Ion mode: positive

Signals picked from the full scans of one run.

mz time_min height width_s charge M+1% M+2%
114.970 3.13 1.9e1 4 - - -
112.957 3.13 9.1e0 7 - - -
156.974 3.13 7.1e0 3 - - -
128.955 3.15 4.0e1 5 - - -
111.977 3.16 1.2e1 5 - - -
111.021 3.18 2.4e1 5 - - -
110.017 3.20 1.0e1 6 - - -
192.065 3.20 2.4e1 3 - - -
146.060 3.21 5.4e1 2 - - -
112.013 3.22 9.1e0 4 - - -
100.505 3.22 7.1e0 4 - - -
443.027 3.23 1.2e1 3 - - -
483.045 3.24 3.1e1 3 - - -
186.959 3.24 2.3e1 5 - - -
113.060 3.24 1.0e1 3 - - -
130.969 3.25 4.9e1 10 - - -
474.250 3.25 6.1e0 5 - - -
237.122 3.26 3.0e1 3 - - -
102.089 3.27 1.2e1 5 - - -
114.972 3.28 1.1e1 3 - - -
405.235 3.28 7.1e0 3 - - -
184.984 3.29 6.1e0 3 - - -
141.960 3.30 4.9e1 22 - - -
169.978 3.30 9.1e0 4 - - -
359.226 3.31 5.4e1 3 - - -
158.001 3.31 2.8e1 4 - - -
112.958 3.31 9.1e0 6 - - -
117.940 3.31 7.1e0 7 - - -
130.008 3.31 1.3e1 4 - - -
143.039 3.31 7.6e0 5 - - -
112.021 3.32 9.1e0 4 - - -
375.230 3.34 1.2e1 5 - - -
195.066 3.34 8.2e0 4 - - -
442.126 3.35 7.1e0 3 - - -
102.091 3.36 1.1e1 6 - - -
145.932 3.37 1.1e1 11 - - -
100.511 3.37 9.1e0 12 - - -
599.143 3.41 2.1e1 4 - - -
552.258 3.42 1.7e1 3 - - -
115.968 3.42 1.5e1 9 - - -
